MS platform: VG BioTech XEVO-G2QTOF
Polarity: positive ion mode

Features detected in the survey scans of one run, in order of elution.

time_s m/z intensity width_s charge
633 110.018 1.6e2 2 -
633 106.087 1.5e2 2 -
633 102.127 1.4e2 3 -
633 284.911 4.0e2 2 -
633 190.961 1.9e2 2 -
633 591.258 1.4e2 2 -
634 147.930 1.9e2 1 -
634 188.953 1.3e2 1 -
634 255.233 1.9e2 1 -
634 510.410 1.8e2 2 -
634 467.270 1.5e2 4 -
634 130.052 1.5e2 3 -
634 135.081 1.3e2 2 -
634 223.991 3.3e2 2 -
634 539.447 2.6e2 2 -
634 531.340 2.3e2 4 -
635 353.266 1.5e2 1 -
635 143.956 1.3e2 2 -
635 186.982 3.9e2 10 -
635 182.959 3.1e2 2 -
635 532.351 1.5e2 3 -
635 475.378 6.3e2 4 1
635 457.373 3.1e2 3 -
635 524.430 2.3e2 2 -
635 579.284 2.2e2 4 -
635 431.312 2.0e2 5 -
635 163.043 1.6e2 4 -
635 493.380 3.4e2 2 -
635 449.263 1.5e2 1 -
635 493.401 1.4e2 2 -
635 498.371 1.3e2 2 -
636 531.350 2.8e2 3 -
636 112.523 2.2e2 4 -
636 512.397 2.2e2 2 -
636 476.397 1.4e2 4 -
636 758.575 2.1e2 1 -
636 135.080 1.8e2 2 -
636 111.118 1.4e2 2 -
636 485.284 1.7e2 2 -
636 114.017 1.5e2 3 -
636 195.994 1.4e2 3 -
636 538.440 5.0e2 4 -
637 101.070 2.3e2 1 -
637 153.960 1.5e2 2 -
637 223.987 4.1e2 4 -
637 475.370 2.7e2 3 -
638 635.237 1.4e2 2 -
638 160.980 2.0e2 3 -
638 635.254 1.6e2 4 -
638 111.522 7.4e2 2 -
638 314.274 2.4e2 4 -
638 178.995 1.8e2 2 -
638 160.985 1.5e2 4 -
638 182.963 2.7e2 4 -
638 140.998 2.2e2 3 -
638 281.251 1.6e2 4 -
639 171.150 2.2e2 4 -
639 149.931 1.7e2 6 -
639 758.562 1.4e2 5 -
639 532.328 2.3e2 4 -
640 624.263 7.6e2 3 -
640 313.272 6.5e2 4 -
641 286.907 2.4e2 3 -
642 297.241 1.8e2 3 -
642 182.958 1.8e2 1 -
642 135.081 2.5e2 5 -
642 758.585 1.4e2 4 -
642 640.286 1.4e2 3 -
643 313.275 3.9e2 3 -
643 91.504 3.4e2 1 -
643 223.990 3.2e2 2 -
643 267.265 2.9e2 4 -
643 188.956 2.7e2 4 -
643 130.050 2.1e2 6 -
643 148.061 2.1e2 3 -
643 256.915 1.4e2 4 -
643 267.275 2.4e2 2 -
643 121.065 1.9e2 6 -
643 609.279 3.9e2 2 -
643 639.278 2.3e2 2 -
643 141.987 1.8e2 4 -
643 112.518 4.2e2 6 -
643 255.236 1.9e2 1 -
643 171.151 1.8e2 2 -
643 109.521 1.5e2 4 -
644 131.533 3.4e2 9 -
644 140.997 2.2e2 5 -
644 195.993 1.8e2 3 -
644 284.910 2.9e2 11 -
644 128.108 3.3e2 1 -
644 102.127 2.3e2 3 -
644 147.932 1.8e2 2 -
644 110.020 1.7e2 3 -
644 139.987 7.0e2 8 -
644 140.993 2.0e2 4 -
645 113.017 4.1e2 7 -
645 609.292 2.2e2 2 -
645 169.084 2.0e2 1 -
645 142.990 1.6e2 4 -
645 186.979 3.8e2 1 -
645 335.255 3.2e2 3 -
645 156.991 1.9e2 3 -
645 141.982 2.4e2 2 -
645 188.957 2.3e2 2 -
645 314.279 1.4e2 3 -
646 135.079 3.7e2 4 -
646 90.499 2.1e2 2 -
646 160.983 1.9e2 1 -
646 335.261 3.3e2 4 1
646 255.230 1.6e2 2 -
646 223.987 2.7e2 3 -
646 149.022 1.4e2 3 -
647 140.996 1.3e2 4 -
648 623.252 1.5e2 2 -
648 639.260 2.7e2 2 -
648 135.083 1.7e2 5 -
649 655.268 3.1e2 5 -
649 284.262 1.9e2 3 -
649 169.085 1.8e2 6 -
651 645.218 1.9e2 9 -
651 104.105 1.3e2 5 -
652 636.258 4.9e2 5 -
652 756.564 1.6e2 3 -
652 654.286 1.4e2 5 -
652 101.073 4.3e2 4 -
652 284.268 3.9e2 5 -
652 782.567 2.5e2 5 -
652 622.252 2.1e2 6 -
652 714.295 1.8e2 4 -
652 553.433 1.7e2 4 -
652 298.243 1.4e2 5 -
652 253.218 1.3e2 7 -
653 635.414 4.7e2 12 -
653 605.238 3.6e2 8 -
653 509.407 3.2e2 7 -
653 623.251 2.9e2 8 -
653 671.248 1.4e2 6 -
654 636.273 6.9e2 7 -
654 758.585 6.5e2 4 1
654 377.332 6.3e2 3 -
654 263.240 5.3e2 5 -
654 625.262 3.4e2 9 -
654 689.244 3.3e2 4 -
654 570.595 3.2e2 9 -
654 526.425 2.7e2 11 -
654 684.273 2.3e2 6 -
654 227.201 2.1e2 10 -
654 433.140 1.9e2 11 -
654 767.492 1.7e2 13 -
654 443.340 1.3e2 10 -
655 547.360 6.7e2 10 -
655 421.352 5.4e2 8 -
655 149.020 5.0e2 12 -
655 438.379 4.9e2 11 -
655 249.256 4.7e2 4 -
655 255.234 4.2e2 8 -
655 465.382 4.1e2 10 -
655 619.253 4.0e2 4 -
655 526.436 3.9e2 8 -
655 482.409 3.8e2 11 -
655 591.384 3.3e2 11 -
655 153.127 3.2e2 9 -
655 137.132 3.0e2 6 -
655 109.102 3.0e2 9 -
655 605.294 2.6e2 14 -
655 723.461 2.3e2 16 -
655 621.237 2.2e2 11 -
655 483.412 2.1e2 7 -
655 433.146 1.9e2 10 -
655 268.082 1.8e2 9 -
655 702.534 1.8e2 14 -
655 719.296 1.7e2 12 -
655 158.152 1.4e2 5 -
655 659.509 1.4e2 6 -
656 503.334 6.5e2 9 -
656 149.025 5.4e2 12 -
656 352.321 5.3e2 5 -
656 592.268 4.7e2 6 -
656 181.122 4.2e2 12 -
656 123.117 3.0e2 9 -
656 614.477 2.7e2 8 -
656 223.986 2.5e2 14 -
656 411.212 2.3e2 9 -
656 656.289 2.2e2 7 -
656 95.085 1.9e2 13 -
656 170.093 1.9e2 33 -
656 394.361 1.9e2 11 -
656 237.223 1.7e2 12 -
656 187.133 1.7e2 7 -
656 460.319 1.4e2 8 -
656 687.304 1.3e2 6 -
657 377.325 6.4e2 13 -
657 570.463 3.4e2 12 -
657 297.244 3.1e2 13 -
657 614.489 2.9e2 14 -
657 482.399 2.7e2 14 -
657 245.115 2.4e2 7 -
657 592.249 2.4e2 11 -
657 525.218 2.3e2 10 -
657 295.217 1.9e2 14 -
657 616.399 1.9e2 14 -
657 593.259 1.6e2 8 -
657 533.351 1.6e2 8 -
657 311.295 1.4e2 9 -
659 459.308 8.2e2 8 -
659 652.254 7.7e2 8 -
659 415.280 5.7e2 9 -
659 605.270 4.4e2 7 -
659 503.341 4.2e2 11 -
659 268.087 3.0e2 10 -
659 391.289 2.3e2 10 -
659 273.628 2.0e2 18 -
659 466.405 2.0e2 9 -
659 633.418 1.4e2 10 -
660 671.314 3.9e2 8 -
660 273.634 3.8e2 20 -
660 110.019 3.7e2 12 -
660 1313.488 2.9e2 4 -
660 626.309 2.5e2 9 3
660 251.185 2.1e2 11 -
660 667.232 2.0e2 13 -
660 207.165 1.7e2 12 -
660 114.091 1.5e2 12 -
660 701.239 1.4e2 9 -
662 794.257 7.5e2 5 -
662 619.260 7.3e2 4 -
662 643.279 5.9e2 5 -
662 169.085 4.2e2 8 -
662 607.302 1.7e2 11 -
662 139.988 1.4e2 12 -
662 811.535 1.4e2 10 -
663 171.146 4.7e2 17 -
663 153.140 3.6e2 11 -
663 591.393 3.4e2 15 -
663 187.126 3.1e2 9 -
663 627.286 2.5e2 22 1
663 635.261 2.3e2 6 -
663 235.134 2.2e2 9 -
663 503.325 1.6e2 8 -
663 268.075 1.6e2 8 -
663 671.253 1.5e2 22 -
664 671.269 4.2e2 11 -
664 605.276 3.3e2 8 -
664 151.097 2.5e2 15 -
664 699.288 2.4e2 10 -
664 700.296 2.2e2 10 1
664 124.087 2.0e2 19 -
667 270.280 4.7e2 8 -
667 235.180 2.7e2 8 -
667 587.337 2.1e2 9 -
667 182.984 1.7e2 12 -
668 660.233 5.8e2 6 -
668 685.253 3.3e2 13 -
668 200.165 1.6e2 14 -
668 347.184 1.5e2 9 -
668 675.277 1.4e2 15 -
668 202.177 1.4e2 13 -
668 242.285 1.4e2 10 -
669 184.986 2.8e2 10 -
669 240.160 1.6e2 9 -
669 632.275 1.3e2 13 -
671 399.167 1.8e2 7 -
672 636.252 5.1e2 7 -
672 627.263 3.2e2 9 -
672 658.246 2.0e2 15 -
672 660.274 1.9e2 15 -
672 531.239 1.5e2 7 -
672 296.137 1.3e2 10 -
675 1224.489 4.1e2 7 -
675 271.274 4.1e2 7 -
675 254.156 2.0e2 18 -
675 236.140 1.8e2 18 -
675 181.126 1.5e2 21 -
676 146.980 5.2e2 25 -
676 869.564 1.6e2 14 -
676 233.076 1.3e2 31 -
677 289.139 4.1e2 20 -
677 589.253 3.8e2 11 -
677 469.256 1.9e2 3 -
677 354.397 1.9e2 13 -
677 473.317 1.7e2 19 -
678 384.346 7.6e2 4 -
678 422.305 6.0e2 9 -
678 171.149 5.6e2 30 -
678 599.424 3.7e2 7 1
679 599.404 7.6e2 13 1
679 532.328 3.0e2 6 -
679 677.229 2.7e2 8 -
679 240.163 2.0e2 13 -
679 121.064 1.9e2 7 -
679 102.075 1.4e2 11 -
682 659.234 4.1e2 6 -
682 587.326 3.8e2 10 -
682 1147.494 3.5e2 9 -
682 353.212 2.0e2 7 -
682 629.211 1.9e2 14 -
682 235.133 1.4e2 6 -
682 391.291 1.3e2 8 -
683 335.198 2.5e2 13 -
683 231.102 2.0e2 11 -
684 641.296 4.5e2 8 -
684 611.315 3.7e2 6 -
684 687.262 1.6e2 12 -
686 671.277 4.9e2 12 -
686 654.276 2.3e2 11 -
687 605.280 6.1e2 14 -
687 656.275 4.7e2 8 -
687 651.270 4.1e2 8 -
687 371.680 2.0e2 6 -
687 326.378 1.4e2 11 -
690 430.250 6.3e2 10 -
690 654.296 5.7e2 6 -
690 349.184 2.5e2 12 -
690 182.187 2.0e2 8 -
690 509.219 1.9e2 13 -
691 367.185 2.8e2 17 -
692 490.291 7.5e2 10 2
692 512.304 6.1e2 8 -
692 431.242 4.4e2 5 -
692 479.827 4.0e2 8 2
692 899.611 2.9e2 10 -
692 469.263 1.9e2 16 -
692 251.188 1.5e2 14 -
692 675.240 1.4e2 24 -
692 338.336 1.3e2 9 -
693 941.602 7.3e2 9 -
693 941.634 6.3e2 11 -
693 855.559 5.5e2 8 -
693 899.595 3.8e2 10 1
693 354.408 3.8e2 13 1
693 832.636 3.1e2 9 1
693 789.612 1.8e2 7 -
693 610.197 1.3e2 11 -
694 985.645 4.7e2 6 -
694 534.314 4.4e2 7 -
694 876.655 1.6e2 10 -
695 744.579 5.4e2 8 -
695 678.452 4.7e2 11 1
695 678.477 4.2e2 7 -
695 700.569 2.5e2 13 1
697 502.363 4.9e2 8 -
697 490.280 3.9e2 11 -
697 898.571 3.5e2 10 -
697 646.234 2.9e2 5 -
697 242.288 2.4e2 19 -
697 811.518 2.3e2 7 -
697 636.441 1.4e2 7 -
697 596.509 1.4e2 8 -
698 501.362 8.0e2 7 -
698 785.482 5.4e2 6 -
698 468.281 4.0e2 12 2
698 502.352 3.9e2 14 -
698 469.275 2.1e2 17 -
698 744.594 2.0e2 14 -
698 657.549 1.8e2 6 -
699 457.328 6.0e2 9 -
699 507.213 2.1e2 15 -
699 321.134 1.8e2 14 -
699 723.480 1.7e2 11 -
700 335.197 4.6e2 8 1
700 189.957 1.9e2 5 -
700 464.432 1.9e2 7 -
700 613.507 1.5e2 5 -
701 236.962 1.8e2 12 -
701 383.180 1.7e2 10 -
701 231.100 1.7e2 14 -
701 198.148 1.3e2 5 -
702 678.463 3.5e2 6 -
702 191.959 1.9e2 10 -
702 169.084 1.6e2 13 -
702 899.581 1.6e2 4 -
702 233.078 3.7e2 9 -
702 363.154 2.9e2 16 -
702 509.240 2.0e2 12 -
702 565.143 2.0e2 14 -
702 413.168 1.7e2 9 -
702 532.334 1.5e2 7 -
702 136.021 1.5e2 13 -
705 419.319 4.3e2 12 -
705 171.144 3.7e2 6 -
705 365.173 3.2e2 10 -
705 541.214 2.5e2 7 -
705 381.162 2.5e2 17 -
705 240.159 2.2e2 7 -
705 136.084 2.2e2 9 -
705 236.141 2.1e2 11 -
705 391.289 2.0e2 12 -
705 637.280 1.7e2 6 -
705 279.229 1.4e2 6 -
705 415.184 1.4e2 7 -
705 457.273 7.0e2 6 -
705 354.404 3.5e2 7 -
705 207.159 3.3e2 10 -
705 429.242 3.1e2 6 -
705 102.075 1.8e2 9 -
705 337.213 1.7e2 15 -
705 281.298 1.6e2 10 -
706 122.924 3.1e2 6 -
706 429.236 2.3e2 14 -
706 202.179 1.5e2 3 -
